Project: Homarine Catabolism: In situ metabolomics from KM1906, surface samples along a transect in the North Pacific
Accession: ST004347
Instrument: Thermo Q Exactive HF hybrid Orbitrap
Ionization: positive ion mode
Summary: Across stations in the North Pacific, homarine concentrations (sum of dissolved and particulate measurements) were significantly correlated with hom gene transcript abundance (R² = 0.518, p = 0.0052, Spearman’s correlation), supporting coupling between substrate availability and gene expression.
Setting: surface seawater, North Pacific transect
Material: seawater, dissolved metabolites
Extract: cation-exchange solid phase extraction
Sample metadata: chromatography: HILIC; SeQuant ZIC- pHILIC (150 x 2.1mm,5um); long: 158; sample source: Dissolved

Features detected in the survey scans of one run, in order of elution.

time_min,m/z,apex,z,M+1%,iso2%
5.50,79.042,2.2e4,-,-,-
5.51,191.128,2.9e4,-,-,-
5.51,132.965,2.6e4,-,-,-
5.51,709.515,2.4e4,-,-,-
5.53,134.091,8.6e4,-,-,-
5.53,354.051,5.6e4,-,-,-
5.53,128.071,3.7e4,-,-,-
5.55,155.118,2.4e4,-,-,-
5.56,172.097,3.4e4,-,-,-
5.56,151.092,3.4e4,-,-,-
5.56,478.865,3.2e4,-,-,-
5.56,60.058,2.6e4,-,-,-
5.58,226.160,6.7e4,-,-,-
5.58,234.186,4.5e4,-,-,-
5.58,141.162,3.8e4,-,-,-
5.58,256.166,3.5e4,-,-,-
5.58,84.058,3.2e4,-,-,-
5.58,536.167,3.0e4,-,-,-
5.58,68.050,1.9e4,-,-,-
5.59,180.096,6.6e4,-,-,-
5.59,141.509,6.4e4,-,-,-
5.59,80.050,6.4e4,-,-,-
5.59,182.109,6.0e4,-,-,-
5.59,288.290,4.2e4,-,-,-
5.59,156.991,3.0e4,-,-,-
5.61,230.248,5.9e4,-,-,-
5.61,384.359,4.7e4,-,-,-
5.61,120.067,2.5e4,-,-,-
5.61,77.039,2.0e4,-,-,-
5.62,78.035,3.4e4,-,-,-
5.62,110.072,3.2e4,-,-,-
5.62,202.180,2.8e4,-,-,-
5.62,388.212,2.6e4,-,-,-
5.62,101.060,2.4e4,-,-,-
5.62,131.163,2.3e4,-,-,-
5.64,101.108,4.3e4,-,-,-
5.64,146.067,3.5e4,-,-,-
5.64,181.123,3.5e4,-,-,-
5.64,113.071,2.3e4,-,-,-
5.65,358.202,7.5e4,-,-,-
5.65,140.641,5.4e4,-,-,-
5.65,127.051,4.8e4,-,-,-
5.65,93.045,4.2e4,-,-,-
5.65,112.051,3.4e4,-,-,-
5.65,324.217,3.1e4,-,-,-
5.65,248.164,2.9e4,-,-,-
5.65,289.249,2.9e4,-,-,-
5.65,208.935,2.2e4,-,-,-
5.67,189.066,6.9e4,-,-,-
5.67,200.133,6.6e4,-,-,-
5.67,125.091,6.5e4,-,-,-
5.67,227.572,5.3e4,-,-,-
5.67,384.979,3.3e4,-,-,-
5.67,236.113,3.1e4,-,-,-
5.67,244.264,2.9e4,-,-,-
5.67,99.092,2.6e4,-,-,-
5.67,172.153,2.5e4,-,-,-
5.67,148.112,2.5e4,-,-,-
5.68,392.288,5.2e4,-,-,-
5.68,122.097,4.7e4,-,-,-
5.68,149.065,2.6e4,-,-,-
5.68,286.213,2.5e4,-,-,-
5.68,117.139,2.3e4,-,-,-
5.70,335.979,5.6e4,-,-,-
5.70,493.327,2.4e4,-,-,-
5.70,357.099,2.0e4,-,-,-
5.71,143.081,8.9e4,-,-,-
5.71,274.274,8.1e4,-,-,-
5.71,139.050,3.7e4,-,-,-
5.71,186.186,3.0e4,-,-,-
5.71,88.096,2.6e4,-,-,-
5.73,91.042,4.5e4,-,-,-
5.73,203.045,3.2e4,-,-,-
5.73,191.111,2.2e4,-,-,-
5.74,96.077,4.8e4,-,-,-
5.74,186.197,2.7e4,-,-,-
5.76,119.061,7.4e4,-,-,-
5.76,225.066,2.6e4,-,-,-
5.76,136.101,2.0e4,-,-,-
5.77,141.114,9.2e4,-,-,-
5.77,141.162,3.7e4,-,-,-
5.77,86.036,2.5e4,-,-,-
5.77,75.094,2.4e4,-,-,-
5.77,225.135,2.3e4,-,-,-
5.79,189.114,5.8e4,-,-,-
5.79,84.058,3.4e4,-,-,-
5.79,140.986,3.1e4,-,-,-
5.79,114.067,3.0e4,-,-,-
5.79,208.181,1.8e4,-,-,-
5.80,313.996,6.1e4,-,-,-
5.80,133.084,5.3e4,-,-,-
5.80,116.127,3.6e4,-,-,-
5.80,101.060,3.0e4,-,-,-
5.82,154.050,2.7e4,-,-,-
5.82,230.085,1.6e4,-,-,-
5.85,102.067,6.8e4,-,-,-
5.85,121.072,4.0e4,-,-,-
5.85,275.175,2.2e4,-,-,-
5.85,243.207,2.2e4,-,-,-
5.86,384.359,3.7e4,-,-,-
5.86,225.066,2.4e4,-,-,-
5.86,167.107,2.4e4,-,-,-
5.86,166.080,1.8e4,-,-,-
5.88,118.123,7.5e4,-,-,-
5.88,82.053,5.6e4,-,-,-
5.88,107.061,3.8e4,-,-,-
5.88,198.128,2.8e4,-,-,-
5.88,140.143,2.7e4,-,-,-
5.88,246.243,2.1e4,-,-,-
5.88,136.103,1.8e4,-,-,-
5.88,183.169,1.8e4,-,-,-
5.89,96.056,4.9e4,-,-,-
5.89,69.045,3.8e4,-,-,-
5.89,120.056,3.8e4,-,-,-
5.89,123.056,3.2e4,-,-,-
5.89,84.081,3.1e4,-,-,-
5.89,97.051,2.9e4,-,-,-
5.89,174.113,2.6e4,-,-,-
5.89,386.976,2.4e4,-,-,-
5.89,73.040,2.1e4,-,-,-
5.89,125.082,2.0e4,-,-,-
5.89,199.054,1.9e4,-,-,-
5.89,139.112,1.9e4,-,-,-
5.89,251.985,1.8e4,-,-,-
5.89,136.062,1.8e4,-,-,-
5.89,318.301,1.7e4,-,-,-
5.91,141.113,7.5e4,-,-,-
5.91,113.079,2.4e4,-,-,-
5.91,68.050,2.0e4,-,-,-
5.91,302.306,1.5e4,-,-,-
5.91,140.082,1.5e4,-,-,-
5.92,134.090,4.1e4,-,-,-
5.92,382.877,2.1e4,-,-,-
5.92,189.073,1.7e4,-,-,-
5.94,195.027,6.3e4,-,-,-
5.94,84.058,3.1e4,-,-,-
5.94,226.211,1.6e4,-,-,-
5.95,251.223,2.1e4,-,-,-
5.95,113.071,2.0e4,-,-,-
5.95,222.113,1.7e4,-,-,-
5.97,129.103,2.4e4,-,-,-
5.97,304.248,2.0e4,-,-,-
5.97,316.285,2.0e4,-,-,-
5.97,128.144,1.7e4,-,-,-
5.99,78.956,1.7e4,-,-,-
5.99,148.035,1.6e4,-,-,-
6.00,343.296,5.9e4,-,-,-
6.00,286.213,2.3e4,-,-,-
6.02,108.045,2.1e4,-,-,-
6.02,425.267,2.0e4,-,-,-
6.02,399.395,1.9e4,-,-,-
6.02,70.041,1.8e4,-,-,-
6.02,460.270,1.7e4,-,-,-
6.02,111.081,1.6e4,-,-,-
6.03,324.217,3.5e4,-,-,-
6.03,475.298,2.5e4,-,-,-
6.03,258.280,2.0e4,-,-,-
6.03,264.160,1.9e4,-,-,-
6.03,214.984,1.7e4,-,-,-
6.03,227.212,1.6e4,-,-,-
6.03,275.278,1.5e4,-,-,-
6.03,262.238,1.5e4,-,-,-
6.05,360.181,3.2e4,-,-,-
6.05,98.061,1.7e4,-,-,-
6.06,208.181,2.0e4,-,-,-
6.06,181.015,1.8e4,-,-,-
6.06,339.921,1.7e4,-,-,-
6.08,141.114,8.3e4,-,-,-
6.08,212.074,5.2e4,-,-,-
6.08,244.264,3.0e4,-,-,-
6.08,136.112,1.8e4,-,-,-
6.08,182.118,1.8e4,-,-,-
6.08,428.276,1.7e4,-,-,-
6.09,318.028,3.9e4,-,-,-
6.09,166.086,2.3e4,-,-,-
6.09,382.130,2.2e4,-,-,-
6.09,396.395,1.7e4,-,-,-
6.09,136.076,1.6e4,-,-,-
6.09,160.097,1.5e4,-,-,-
6.11,262.144,2.7e4,-,-,-
6.11,240.233,2.2e4,-,-,-
6.11,152.128,1.6e4,-,-,-
6.13,312.229,2.2e4,-,-,-
6.13,327.078,1.6e4,-,-,-
6.14,245.981,2.4e4,-,-,-
6.14,84.081,1.8e4,-,-,-
6.14,213.160,1.6e4,-,-,-
6.17,493.328,1.9e4,-,-,-
6.17,170.118,1.9e4,-,-,-
6.17,115.087,1.6e4,-,-,-
6.19,128.131,9.0e4,-,-,-
6.19,290.269,6.2e4,-,-,-
6.19,172.153,2.8e4,-,-,-
6.19,95.019,1.5e4,-,-,-
6.20,126.055,2.7e4,-,-,-
6.20,314.147,2.4e4,-,-,-
6.22,173.130,2.4e4,-,-,-
6.22,127.125,2.4e4,-,-,-
6.22,200.128,2.3e4,-,-,-
6.22,164.046,2.2e4,-,-,-
